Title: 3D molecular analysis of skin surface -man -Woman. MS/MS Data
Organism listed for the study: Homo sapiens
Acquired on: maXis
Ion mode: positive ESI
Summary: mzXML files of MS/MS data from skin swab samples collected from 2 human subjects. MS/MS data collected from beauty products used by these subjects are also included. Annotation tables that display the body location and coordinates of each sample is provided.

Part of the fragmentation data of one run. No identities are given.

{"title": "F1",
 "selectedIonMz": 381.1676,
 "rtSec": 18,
 "peakList": [
  {"mz": 364.191, "intensity": 28},
  {"mz": 339.037, "intensity": 26},
  {"mz": 273.007, "intensity": 29},
  {"mz": 255.097, "intensity": 29},
  {"mz": 252.969, "intensity": 48},
  {"mz": 211.026, "intensity": 35},
  {"mz": 203.053, "intensity": 100},
  {"mz": 198.093, "intensity": 32},
  {"mz": 168.001, "intensity": 25},
  {"mz": 140.009, "intensity": 31}
]}

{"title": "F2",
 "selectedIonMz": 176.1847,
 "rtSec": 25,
 "peakList": [
  {"mz": 158.962, "intensity": 32},
  {"mz": 158.116, "intensity": 50},
  {"mz": 145.810, "intensity": 31},
  {"mz": 144.143, "intensity": 29},
  {"mz": 138.119, "intensity": 100},
  {"mz": 135.025, "intensity": 32},
  {"mz": 130.121, "intensity": 28},
  {"mz": 127.989, "intensity": 32},
  {"mz": 113.984, "intensity": 25},
  {"mz": 106.989, "intensity": 28}
]}

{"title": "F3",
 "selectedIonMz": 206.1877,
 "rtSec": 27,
 "peakList": [
  {"mz": 190.956, "intensity": 78},
  {"mz": 186.956, "intensity": 88},
  {"mz": 170.117, "intensity": 80},
  {"mz": 170.044, "intensity": 71},
  {"mz": 143.070, "intensity": 78},
  {"mz": 141.958, "intensity": 76},
  {"mz": 128.952, "intensity": 78},
  {"mz": 128.012, "intensity": 100},
  {"mz": 120.077, "intensity": 82}
]}

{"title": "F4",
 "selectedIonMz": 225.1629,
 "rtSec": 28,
 "peakList": [
  {"mz": 212.238, "intensity": 43},
  {"mz": 186.957, "intensity": 100},
  {"mz": 186.044, "intensity": 52},
  {"mz": 185.128, "intensity": 53},
  {"mz": 184.981, "intensity": 47},
  {"mz": 170.935, "intensity": 45},
  {"mz": 155.899, "intensity": 45},
  {"mz": 128.948, "intensity": 42},
  {"mz": 125.949, "intensity": 45},
  {"mz": 117.844, "intensity": 49}
]}

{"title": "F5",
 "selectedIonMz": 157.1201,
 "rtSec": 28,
 "peakList": [
  {"mz": 154.084, "intensity": 57},
  {"mz": 145.057, "intensity": 100},
  {"mz": 139.128, "intensity": 56},
  {"mz": 128.898, "intensity": 70},
  {"mz": 117.035, "intensity": 86},
  {"mz": 112.029, "intensity": 73},
  {"mz": 111.070, "intensity": 59},
  {"mz": 107.973, "intensity": 67},
  {"mz": 97.968, "intensity": 60},
  {"mz": 93.927, "intensity": 46}
]}

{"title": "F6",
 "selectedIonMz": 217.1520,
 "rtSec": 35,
 "peakList": [
  {"mz": 193.001, "intensity": 98},
  {"mz": 187.913, "intensity": 36},
  {"mz": 187.159, "intensity": 80},
  {"mz": 186.147, "intensity": 30},
  {"mz": 177.962, "intensity": 61},
  {"mz": 174.989, "intensity": 66},
  {"mz": 173.122, "intensity": 78},
  {"mz": 157.080, "intensity": 68},
  {"mz": 156.964, "intensity": 61},
  {"mz": 94.937, "intensity": 100}
]}

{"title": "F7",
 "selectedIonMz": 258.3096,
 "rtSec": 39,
 "peakList": [
  {"mz": 256.268, "intensity": 77},
  {"mz": 254.970, "intensity": 92},
  {"mz": 243.126, "intensity": 75},
  {"mz": 239.159, "intensity": 91},
  {"mz": 223.051, "intensity": 91},
  {"mz": 221.133, "intensity": 79},
  {"mz": 202.197, "intensity": 100},
  {"mz": 177.941, "intensity": 72},
  {"mz": 168.062, "intensity": 85},
  {"mz": 131.001, "intensity": 79}
]}

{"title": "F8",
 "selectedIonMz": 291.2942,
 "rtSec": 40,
 "peakList": [
  {"mz": 289.228, "intensity": 31},
  {"mz": 274.227, "intensity": 33},
  {"mz": 273.205, "intensity": 57},
  {"mz": 232.929, "intensity": 32},
  {"mz": 204.145, "intensity": 35},
  {"mz": 183.963, "intensity": 30},
  {"mz": 160.133, "intensity": 100},
  {"mz": 160.068, "intensity": 41},
  {"mz": 131.087, "intensity": 40},
  {"mz": 89.931, "intensity": 30}
]}

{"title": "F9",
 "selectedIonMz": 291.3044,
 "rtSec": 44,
 "peakList": [
  {"mz": 275.167, "intensity": 20},
  {"mz": 273.212, "intensity": 40},
  {"mz": 264.950, "intensity": 15},
  {"mz": 212.859, "intensity": 16},
  {"mz": 161.132, "intensity": 17},
  {"mz": 160.132, "intensity": 100},
  {"mz": 144.102, "intensity": 21},
  {"mz": 142.122, "intensity": 13},
  {"mz": 140.110, "intensity": 13},
  {"mz": 97.995, "intensity": 18}
]}

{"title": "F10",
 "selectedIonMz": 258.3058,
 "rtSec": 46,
 "peakList": [
  {"mz": 239.147, "intensity": 86},
  {"mz": 238.231, "intensity": 100},
  {"mz": 236.885, "intensity": 86},
  {"mz": 222.048, "intensity": 100},
  {"mz": 219.954, "intensity": 86},
  {"mz": 217.964, "intensity": 86},
  {"mz": 201.183, "intensity": 93},
  {"mz": 146.978, "intensity": 82},
  {"mz": 132.103, "intensity": 100},
  {"mz": 125.093, "intensity": 80}
]}

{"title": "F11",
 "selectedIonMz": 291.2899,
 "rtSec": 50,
 "peakList": [
  {"mz": 274.218, "intensity": 57},
  {"mz": 273.213, "intensity": 52},
  {"mz": 248.000, "intensity": 33},
  {"mz": 245.755, "intensity": 32},
  {"mz": 200.174, "intensity": 29},
  {"mz": 160.133, "intensity": 100},
  {"mz": 142.119, "intensity": 25},
  {"mz": 139.045, "intensity": 28},
  {"mz": 136.072, "intensity": 25},
  {"mz": 134.937, "intensity": 25}
]}

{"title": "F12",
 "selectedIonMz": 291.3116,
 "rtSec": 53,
 "peakList": [
  {"mz": 273.216, "intensity": 91},
  {"mz": 233.048, "intensity": 53},
  {"mz": 232.996, "intensity": 61},
  {"mz": 227.195, "intensity": 48},
  {"mz": 178.783, "intensity": 53},
  {"mz": 160.134, "intensity": 100},
  {"mz": 150.926, "intensity": 53},
  {"mz": 142.115, "intensity": 58},
  {"mz": 140.110, "intensity": 47},
  {"mz": 127.007, "intensity": 49}
]}

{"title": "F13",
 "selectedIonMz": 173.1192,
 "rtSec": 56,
 "peakList": [
  {"mz": 157.996, "intensity": 75},
  {"mz": 155.103, "intensity": 65},
  {"mz": 148.029, "intensity": 82},
  {"mz": 143.997, "intensity": 25},
  {"mz": 128.997, "intensity": 93},
  {"mz": 128.120, "intensity": 100},
  {"mz": 113.939, "intensity": 31},
  {"mz": 90.905, "intensity": 84}
]}

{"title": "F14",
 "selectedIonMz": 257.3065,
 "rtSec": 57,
 "peakList": [
  {"mz": 239.045, "intensity": 70},
  {"mz": 237.004, "intensity": 85},
  {"mz": 221.121, "intensity": 93},
  {"mz": 219.205, "intensity": 77},
  {"mz": 212.119, "intensity": 77},
  {"mz": 200.258, "intensity": 72},
  {"mz": 195.122, "intensity": 70},
  {"mz": 191.187, "intensity": 100},
  {"mz": 164.930, "intensity": 65},
  {"mz": 139.144, "intensity": 65}
]}

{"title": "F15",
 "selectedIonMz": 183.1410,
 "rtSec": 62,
 "peakList": [
  {"mz": 181.022, "intensity": 18},
  {"mz": 159.967, "intensity": 30},
  {"mz": 158.153, "intensity": 26},
  {"mz": 146.940, "intensity": 22},
  {"mz": 141.958, "intensity": 100},
  {"mz": 137.016, "intensity": 20},
  {"mz": 126.040, "intensity": 18},
  {"mz": 112.958, "intensity": 18},
  {"mz": 103.914, "intensity": 19},
  {"mz": 97.968, "intensity": 29}
]}

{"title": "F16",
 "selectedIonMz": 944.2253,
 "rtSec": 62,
 "peakList": [
  {"mz": 884.568, "intensity": 67},
  {"mz": 798.607, "intensity": 71},
  {"mz": 796.438, "intensity": 63},
  {"mz": 780.770, "intensity": 80},
  {"mz": 773.305, "intensity": 61},
  {"mz": 721.414, "intensity": 100},
  {"mz": 448.321, "intensity": 84},
  {"mz": 427.948, "intensity": 96},
  {"mz": 417.858, "intensity": 94},
  {"mz": 356.009, "intensity": 69}
]}

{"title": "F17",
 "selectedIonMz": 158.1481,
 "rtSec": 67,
 "peakList": [
  {"mz": 142.960, "intensity": 54},
  {"mz": 142.126, "intensity": 64},
  {"mz": 141.962, "intensity": 52},
  {"mz": 141.092, "intensity": 67},
  {"mz": 140.955, "intensity": 49},
  {"mz": 139.957, "intensity": 67},
  {"mz": 132.080, "intensity": 71},
  {"mz": 115.970, "intensity": 100},
  {"mz": 115.946, "intensity": 58},
  {"mz": 97.971, "intensity": 54}
]}

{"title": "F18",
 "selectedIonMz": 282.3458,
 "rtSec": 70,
 "peakList": [
  {"mz": 263.229, "intensity": 65},
  {"mz": 248.244, "intensity": 79},
  {"mz": 242.974, "intensity": 88},
  {"mz": 241.216, "intensity": 70},
  {"mz": 234.987, "intensity": 79},
  {"mz": 207.184, "intensity": 100},
  {"mz": 199.167, "intensity": 58},
  {"mz": 178.922, "intensity": 86},
  {"mz": 171.065, "intensity": 67},
  {"mz": 124.993, "intensity": 65}
]}

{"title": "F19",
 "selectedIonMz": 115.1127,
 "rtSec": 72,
 "peakList": [
  {"mz": 100.992, "intensity": 100}
]}

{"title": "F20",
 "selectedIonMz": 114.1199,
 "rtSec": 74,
 "peakList": [
  {"mz": 112.023, "intensity": 100}
]}

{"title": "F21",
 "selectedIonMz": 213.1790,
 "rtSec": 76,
 "peakList": [
  {"mz": 211.106, "intensity": 43},
  {"mz": 195.119, "intensity": 47},
  {"mz": 172.981, "intensity": 28},
  {"mz": 169.140, "intensity": 57},
  {"mz": 167.143, "intensity": 41},
  {"mz": 146.968, "intensity": 40},
  {"mz": 125.987, "intensity": 100},
  {"mz": 100.950, "intensity": 35},
  {"mz": 98.913, "intensity": 39},
  {"mz": 98.005, "intensity": 31}
]}

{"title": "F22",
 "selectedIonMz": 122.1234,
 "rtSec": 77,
 "peakList": [
  {"mz": 122.099, "intensity": 100},
  {"mz": 122.078, "intensity": 31}
]}

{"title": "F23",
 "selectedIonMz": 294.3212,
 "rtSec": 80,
 "peakList": [
  {"mz": 292.088, "intensity": 61},
  {"mz": 273.033, "intensity": 62},
  {"mz": 256.918, "intensity": 48},
  {"mz": 216.860, "intensity": 48},
  {"mz": 201.962, "intensity": 56},
  {"mz": 160.132, "intensity": 100},
  {"mz": 159.120, "intensity": 47},
  {"mz": 151.923, "intensity": 59},
  {"mz": 118.989, "intensity": 46},
  {"mz": 115.053, "intensity": 59}
]}

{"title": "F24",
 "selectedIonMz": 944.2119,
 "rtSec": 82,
 "peakList": [
  {"mz": 857.875, "intensity": 56},
  {"mz": 852.313, "intensity": 100},
  {"mz": 791.794, "intensity": 71},
  {"mz": 699.926, "intensity": 60},
  {"mz": 627.831, "intensity": 77},
  {"mz": 589.763, "intensity": 60},
  {"mz": 570.118, "intensity": 73},
  {"mz": 501.794, "intensity": 96},
  {"mz": 450.155, "intensity": 67},
  {"mz": 277.217, "intensity": 100}
]}

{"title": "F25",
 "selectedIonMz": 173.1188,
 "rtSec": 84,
 "peakList": [
  {"mz": 158.003, "intensity": 69},
  {"mz": 154.970, "intensity": 78},
  {"mz": 154.044, "intensity": 72},
  {"mz": 137.964, "intensity": 71},
  {"mz": 132.002, "intensity": 72},
  {"mz": 130.034, "intensity": 67},
  {"mz": 107.096, "intensity": 83},
  {"mz": 105.073, "intensity": 59},
  {"mz": 104.036, "intensity": 83},
  {"mz": 85.944, "intensity": 100}
]}

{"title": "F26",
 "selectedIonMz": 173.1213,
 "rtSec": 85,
 "peakList": [
  {"mz": 137.065, "intensity": 95},
  {"mz": 134.979, "intensity": 56},
  {"mz": 133.028, "intensity": 100},
  {"mz": 131.968, "intensity": 32},
  {"mz": 131.931, "intensity": 72},
  {"mz": 127.110, "intensity": 81},
  {"mz": 106.118, "intensity": 100}
]}

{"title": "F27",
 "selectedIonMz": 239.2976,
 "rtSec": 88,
 "peakList": [
  {"mz": 237.074, "intensity": 57},
  {"mz": 221.127, "intensity": 100},
  {"mz": 205.190, "intensity": 91},
  {"mz": 196.151, "intensity": 68},
  {"mz": 177.991, "intensity": 43},
  {"mz": 176.960, "intensity": 53},
  {"mz": 150.958, "intensity": 53},
  {"mz": 140.976, "intensity": 60},
  {"mz": 124.116, "intensity": 49},
  {"mz": 84.976, "intensity": 87}
]}

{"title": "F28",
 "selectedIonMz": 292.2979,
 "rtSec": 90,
 "peakList": [
  {"mz": 273.214, "intensity": 74},
  {"mz": 272.895, "intensity": 45},
  {"mz": 211.980, "intensity": 48},
  {"mz": 207.984, "intensity": 38},
  {"mz": 161.130, "intensity": 97},
  {"mz": 160.134, "intensity": 73},
  {"mz": 152.967, "intensity": 54},
  {"mz": 140.035, "intensity": 47},
  {"mz": 139.039, "intensity": 100},
  {"mz": 123.046, "intensity": 94}
]}

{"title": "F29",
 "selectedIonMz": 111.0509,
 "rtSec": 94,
 "peakList": [
  {"mz": 89.507, "intensity": 100}
]}

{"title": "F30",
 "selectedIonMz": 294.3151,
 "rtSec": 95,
 "peakList": [
  {"mz": 242.875, "intensity": 25},
  {"mz": 235.048, "intensity": 31},
  {"mz": 211.135, "intensity": 21},
  {"mz": 168.920, "intensity": 29},
  {"mz": 166.080, "intensity": 22},
  {"mz": 161.140, "intensity": 21},
  {"mz": 160.132, "intensity": 100},
  {"mz": 159.048, "intensity": 20},
  {"mz": 141.122, "intensity": 27},
  {"mz": 125.131, "intensity": 20}
]}

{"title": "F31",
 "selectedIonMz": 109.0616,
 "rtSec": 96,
 "peakList": [
  {"mz": 99.014, "intensity": 44},
  {"mz": 98.749, "intensity": 12},
  {"mz": 98.512, "intensity": 100},
  {"mz": 89.508, "intensity": 96}
]}

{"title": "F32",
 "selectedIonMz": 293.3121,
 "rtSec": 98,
 "peakList": [
  {"mz": 290.072, "intensity": 21},
  {"mz": 274.228, "intensity": 29},
  {"mz": 249.994, "intensity": 21},
  {"mz": 181.055, "intensity": 18},
  {"mz": 165.053, "intensity": 28},
  {"mz": 160.134, "intensity": 100},
  {"mz": 151.097, "intensity": 19},
  {"mz": 119.052, "intensity": 20},
  {"mz": 98.099, "intensity": 18},
  {"mz": 82.078, "intensity": 20}
]}

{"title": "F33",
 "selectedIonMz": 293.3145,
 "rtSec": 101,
 "peakList": [
  {"mz": 273.213, "intensity": 19},
  {"mz": 255.062, "intensity": 12},
  {"mz": 204.943, "intensity": 13},
  {"mz": 203.021, "intensity": 21},
  {"mz": 180.079, "intensity": 18},
  {"mz": 160.133, "intensity": 100},
  {"mz": 158.998, "intensity": 12},
  {"mz": 145.004, "intensity": 15},
  {"mz": 120.079, "intensity": 17},
  {"mz": 102.090, "intensity": 21}
]}

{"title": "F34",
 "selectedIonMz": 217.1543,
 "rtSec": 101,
 "peakList": [
  {"mz": 195.191, "intensity": 72},
  {"mz": 194.947, "intensity": 44},
  {"mz": 183.098, "intensity": 53},
  {"mz": 177.003, "intensity": 53},
  {"mz": 176.004, "intensity": 94},
  {"mz": 174.941, "intensity": 72},
  {"mz": 174.024, "intensity": 62},
  {"mz": 144.082, "intensity": 100},
  {"mz": 130.998, "intensity": 72},
  {"mz": 125.095, "intensity": 80}
]}

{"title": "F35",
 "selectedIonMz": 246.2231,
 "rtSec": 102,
 "peakList": [
  {"mz": 229.960, "intensity": 87},
  {"mz": 229.089, "intensity": 85},
  {"mz": 225.143, "intensity": 100},
  {"mz": 217.130, "intensity": 78},
  {"mz": 204.931, "intensity": 100},
  {"mz": 203.998, "intensity": 80},
  {"mz": 201.988, "intensity": 96},
  {"mz": 186.085, "intensity": 100},
  {"mz": 182.987, "intensity": 93},
  {"mz": 131.000, "intensity": 91}
]}

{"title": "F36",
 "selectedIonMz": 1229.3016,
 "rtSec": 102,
 "peakList": [
  {"mz": 1185.973, "intensity": 63},
  {"mz": 1182.241, "intensity": 63},
  {"mz": 1147.816, "intensity": 69},
  {"mz": 1141.838, "intensity": 56},
  {"mz": 1087.377, "intensity": 72},
  {"mz": 1078.126, "intensity": 59},
  {"mz": 944.993, "intensity": 93},
  {"mz": 846.434, "intensity": 94},
  {"mz": 809.711, "intensity": 69},
  {"mz": 133.985, "intensity": 100}
]}

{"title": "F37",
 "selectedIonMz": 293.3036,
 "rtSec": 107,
 "peakList": [
  {"mz": 279.977, "intensity": 40},
  {"mz": 274.211, "intensity": 35},
  {"mz": 273.217, "intensity": 42},
  {"mz": 236.900, "intensity": 37},
  {"mz": 211.095, "intensity": 48},
  {"mz": 165.048, "intensity": 42},
  {"mz": 162.933, "intensity": 49},
  {"mz": 160.131, "intensity": 100},
  {"mz": 139.043, "intensity": 38},
  {"mz": 135.042, "intensity": 37}
]}

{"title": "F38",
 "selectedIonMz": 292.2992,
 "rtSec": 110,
 "peakList": [
  {"mz": 241.151, "intensity": 51},
  {"mz": 207.001, "intensity": 50},
  {"mz": 206.106, "intensity": 52},
  {"mz": 165.056, "intensity": 52},
  {"mz": 160.136, "intensity": 72},
  {"mz": 158.123, "intensity": 57},
  {"mz": 142.119, "intensity": 100},
  {"mz": 140.108, "intensity": 65},
  {"mz": 139.036, "intensity": 48},
  {"mz": 111.048, "intensity": 49}
]}

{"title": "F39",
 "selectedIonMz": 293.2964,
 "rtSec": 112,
 "peakList": [
  {"mz": 291.224, "intensity": 100},
  {"mz": 253.907, "intensity": 54},
  {"mz": 234.999, "intensity": 39},
  {"mz": 201.206, "intensity": 35},
  {"mz": 192.938, "intensity": 37},
  {"mz": 160.133, "intensity": 74},
  {"mz": 139.039, "intensity": 76},
  {"mz": 123.044, "intensity": 82},
  {"mz": 116.109, "intensity": 39},
  {"mz": 115.962, "intensity": 39}
]}

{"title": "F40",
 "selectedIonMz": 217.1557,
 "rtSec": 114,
 "peakList": [
  {"mz": 196.927, "intensity": 75},
  {"mz": 185.985, "intensity": 100},
  {"mz": 185.120, "intensity": 88},
  {"mz": 183.100, "intensity": 90},
  {"mz": 177.016, "intensity": 73},
  {"mz": 176.931, "intensity": 92},
  {"mz": 165.017, "intensity": 90},
  {"mz": 164.984, "intensity": 80},
  {"mz": 154.992, "intensity": 82},
  {"mz": 144.077, "intensity": 100}
]}

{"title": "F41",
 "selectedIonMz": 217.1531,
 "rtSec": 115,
 "peakList": [
  {"mz": 214.838, "intensity": 88},
  {"mz": 200.098, "intensity": 82},
  {"mz": 194.944, "intensity": 86},
  {"mz": 183.979, "intensity": 100},
  {"mz": 183.095, "intensity": 82},
  {"mz": 174.980, "intensity": 82},
  {"mz": 146.987, "intensity": 90},
  {"mz": 144.078, "intensity": 76},
  {"mz": 133.102, "intensity": 76},
  {"mz": 131.979, "intensity": 88}
]}

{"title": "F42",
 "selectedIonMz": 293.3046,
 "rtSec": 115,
 "peakList": [
  {"mz": 273.215, "intensity": 56},
  {"mz": 249.079, "intensity": 28},
  {"mz": 228.018, "intensity": 24},
  {"mz": 214.981, "intensity": 23},
  {"mz": 185.028, "intensity": 25},
  {"mz": 161.137, "intensity": 24},
  {"mz": 160.130, "intensity": 100},
  {"mz": 138.837, "intensity": 23},
  {"mz": 137.023, "intensity": 25},
  {"mz": 123.045, "intensity": 25}
]}

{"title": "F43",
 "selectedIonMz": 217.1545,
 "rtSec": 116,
 "peakList": [
  {"mz": 215.086, "intensity": 45},
  {"mz": 197.017, "intensity": 45},
  {"mz": 191.008, "intensity": 47},
  {"mz": 176.929, "intensity": 71},
  {"mz": 162.000, "intensity": 48},
  {"mz": 145.086, "intensity": 44},
  {"mz": 144.080, "intensity": 100},
  {"mz": 143.072, "intensity": 46},
  {"mz": 133.927, "intensity": 64},
  {"mz": 116.084, "intensity": 68}
]}

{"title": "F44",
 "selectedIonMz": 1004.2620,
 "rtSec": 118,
 "peakList": [
  {"mz": 959.914, "intensity": 27},
  {"mz": 945.097, "intensity": 21},
  {"mz": 943.986, "intensity": 100},
  {"mz": 865.504, "intensity": 31},
  {"mz": 840.880, "intensity": 26},
  {"mz": 744.914, "intensity": 26},
  {"mz": 596.553, "intensity": 20},
  {"mz": 589.749, "intensity": 18},
  {"mz": 245.004, "intensity": 29},
  {"mz": 145.133, "intensity": 19}
]}

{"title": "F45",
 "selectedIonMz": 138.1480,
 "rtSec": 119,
 "peakList": [
  {"mz": 135.938, "intensity": 27},
  {"mz": 125.967, "intensity": 38},
  {"mz": 121.071, "intensity": 43},
  {"mz": 119.070, "intensity": 44},
  {"mz": 111.107, "intensity": 38},
  {"mz": 111.080, "intensity": 31},
  {"mz": 110.013, "intensity": 100},
  {"mz": 109.028, "intensity": 36},
  {"mz": 94.043, "intensity": 44}
]}

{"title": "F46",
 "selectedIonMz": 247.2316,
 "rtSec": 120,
 "peakList": [
  {"mz": 245.180, "intensity": 59},
  {"mz": 245.087, "intensity": 90},
  {"mz": 227.138, "intensity": 100},
  {"mz": 227.114, "intensity": 49},
  {"mz": 209.082, "intensity": 78},
  {"mz": 205.111, "intensity": 75},
  {"mz": 198.127, "intensity": 80},
  {"mz": 194.070, "intensity": 90},
  {"mz": 187.044, "intensity": 58},
  {"mz": 163.867, "intensity": 59}
]}

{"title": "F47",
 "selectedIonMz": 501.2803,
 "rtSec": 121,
 "peakList": [
  {"mz": 497.680, "intensity": 100},
  {"mz": 452.803, "intensity": 72},
  {"mz": 443.285, "intensity": 62},
  {"mz": 414.931, "intensity": 66},
  {"mz": 410.025, "intensity": 80},
  {"mz": 391.111, "intensity": 62},
  {"mz": 386.998, "intensity": 66},
  {"mz": 383.035, "intensity": 61},
  {"mz": 294.873, "intensity": 61},
  {"mz": 221.915, "intensity": 70}
]}

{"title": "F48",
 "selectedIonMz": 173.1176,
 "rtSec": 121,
 "peakList": [
  {"mz": 171.099, "intensity": 45},
  {"mz": 164.172, "intensity": 56},
  {"mz": 158.007, "intensity": 45},
  {"mz": 155.031, "intensity": 52},
  {"mz": 132.004, "intensity": 100},
  {"mz": 131.934, "intensity": 32},
  {"mz": 116.973, "intensity": 40},
  {"mz": 113.085, "intensity": 56},
  {"mz": 110.011, "intensity": 51},
  {"mz": 107.890, "intensity": 12}
]}

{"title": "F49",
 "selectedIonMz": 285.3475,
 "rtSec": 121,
 "peakList": [
  {"mz": 283.158, "intensity": 71},
  {"mz": 262.985, "intensity": 85},
  {"mz": 261.042, "intensity": 69},
  {"mz": 247.991, "intensity": 72},
  {"mz": 225.107, "intensity": 67},
  {"mz": 212.004, "intensity": 84},
  {"mz": 209.050, "intensity": 100},
  {"mz": 165.140, "intensity": 72},
  {"mz": 111.115, "intensity": 75},
  {"mz": 88.900, "intensity": 64}
]}

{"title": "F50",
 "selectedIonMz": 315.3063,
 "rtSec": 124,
 "peakList": [
  {"mz": 313.059, "intensity": 100},
  {"mz": 299.118, "intensity": 89},
  {"mz": 283.173, "intensity": 77},
  {"mz": 277.036, "intensity": 59},
  {"mz": 273.036, "intensity": 77},
  {"mz": 255.231, "intensity": 64},
  {"mz": 224.937, "intensity": 59},
  {"mz": 183.109, "intensity": 68},
  {"mz": 179.028, "intensity": 66},
  {"mz": 131.003, "intensity": 96}
]}

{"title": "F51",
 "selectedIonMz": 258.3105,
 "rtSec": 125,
 "peakList": [
  {"mz": 243.055, "intensity": 67},
  {"mz": 238.234, "intensity": 78},
  {"mz": 231.172, "intensity": 81},
  {"mz": 222.114, "intensity": 67},
  {"mz": 206.258, "intensity": 65},
  {"mz": 201.180, "intensity": 95},
  {"mz": 184.990, "intensity": 60},
  {"mz": 131.003, "intensity": 59},
  {"mz": 129.083, "intensity": 100},
  {"mz": 127.081, "intensity": 68}
]}

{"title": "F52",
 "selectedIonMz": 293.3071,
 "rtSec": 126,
 "peakList": [
  {"mz": 291.087, "intensity": 91},
  {"mz": 273.214, "intensity": 67},
  {"mz": 235.048, "intensity": 38},
  {"mz": 189.058, "intensity": 46},
  {"mz": 183.988, "intensity": 37},
  {"mz": 160.133, "intensity": 100},
  {"mz": 140.037, "intensity": 39},
  {"mz": 139.042, "intensity": 47},
  {"mz": 102.099, "intensity": 59},
  {"mz": 99.044, "intensity": 50}
]}

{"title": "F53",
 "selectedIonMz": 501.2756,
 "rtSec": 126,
 "peakList": [
  {"mz": 484.138, "intensity": 82},
  {"mz": 456.962, "intensity": 69},
  {"mz": 453.159, "intensity": 69},
  {"mz": 437.909, "intensity": 71},
  {"mz": 413.020, "intensity": 82},
  {"mz": 411.061, "intensity": 84},
  {"mz": 336.824, "intensity": 71},
  {"mz": 299.910, "intensity": 100},
  {"mz": 260.740, "intensity": 77},
  {"mz": 233.984, "intensity": 92}
]}

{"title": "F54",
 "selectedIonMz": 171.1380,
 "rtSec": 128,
 "peakList": [
  {"mz": 169.081, "intensity": 97},
  {"mz": 169.055, "intensity": 85},
  {"mz": 155.105, "intensity": 68},
  {"mz": 152.957, "intensity": 70},
  {"mz": 145.945, "intensity": 42},
  {"mz": 143.101, "intensity": 63},
  {"mz": 139.036, "intensity": 53},
  {"mz": 132.932, "intensity": 100},
  {"mz": 132.000, "intensity": 81}
]}

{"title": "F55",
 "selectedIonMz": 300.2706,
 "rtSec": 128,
 "peakList": [
  {"mz": 285.287, "intensity": 47},
  {"mz": 283.176, "intensity": 100},
  {"mz": 279.060, "intensity": 54},
  {"mz": 268.073, "intensity": 66},
  {"mz": 259.213, "intensity": 52},
  {"mz": 254.989, "intensity": 45},
  {"mz": 226.054, "intensity": 49},
  {"mz": 193.934, "intensity": 49},
  {"mz": 137.059, "intensity": 72},
  {"mz": 136.958, "intensity": 48}
]}

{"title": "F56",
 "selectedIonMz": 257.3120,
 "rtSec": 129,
 "peakList": [
  {"mz": 237.219, "intensity": 57},
  {"mz": 199.094, "intensity": 53},
  {"mz": 196.969, "intensity": 44},
  {"mz": 195.122, "intensity": 44},
  {"mz": 167.143, "intensity": 48},
  {"mz": 156.138, "intensity": 100},
  {"mz": 147.891, "intensity": 40},
  {"mz": 147.000, "intensity": 74},
  {"mz": 105.002, "intensity": 49},
  {"mz": 103.074, "intensity": 51}
]}

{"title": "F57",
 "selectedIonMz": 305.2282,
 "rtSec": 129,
 "peakList": [
  {"mz": 285.271, "intensity": 56},
  {"mz": 276.890, "intensity": 50},
  {"mz": 247.803, "intensity": 45},
  {"mz": 232.065, "intensity": 49},
  {"mz": 228.129, "intensity": 50},
  {"mz": 179.068, "intensity": 41},
  {"mz": 170.052, "intensity": 41},
  {"mz": 150.065, "intensity": 40},
  {"mz": 137.061, "intensity": 100},
  {"mz": 122.039, "intensity": 41}
]}

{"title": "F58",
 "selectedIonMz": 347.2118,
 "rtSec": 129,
 "peakList": [
  {"mz": 345.090, "intensity": 19},
  {"mz": 339.924, "intensity": 21},
  {"mz": 276.096, "intensity": 21},
  {"mz": 186.083, "intensity": 18},
  {"mz": 185.081, "intensity": 100},
  {"mz": 153.062, "intensity": 18},
  {"mz": 152.043, "intensity": 22},
  {"mz": 136.075, "intensity": 19},
  {"mz": 113.060, "intensity": 20},
  {"mz": 91.990, "intensity": 20}
]}

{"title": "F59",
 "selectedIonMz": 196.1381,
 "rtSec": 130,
 "peakList": [
  {"mz": 194.004, "intensity": 58},
  {"mz": 178.083, "intensity": 78},
  {"mz": 172.986, "intensity": 57},
  {"mz": 151.078, "intensity": 93},
  {"mz": 138.090, "intensity": 50},
  {"mz": 138.064, "intensity": 63},
  {"mz": 133.044, "intensity": 78},
  {"mz": 126.134, "intensity": 58},
  {"mz": 113.079, "intensity": 100},
  {"mz": 110.073, "intensity": 68}
]}

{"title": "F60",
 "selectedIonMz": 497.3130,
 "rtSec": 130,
 "peakList": [
  {"mz": 347.131, "intensity": 91},
  {"mz": 318.131, "intensity": 100},
  {"mz": 317.119, "intensity": 70},
  {"mz": 293.031, "intensity": 64},
  {"mz": 263.094, "intensity": 52},
  {"mz": 219.102, "intensity": 52},
  {"mz": 186.085, "intensity": 51},
  {"mz": 185.079, "intensity": 53},
  {"mz": 132.039, "intensity": 57},
  {"mz": 116.075, "intensity": 56}
]}
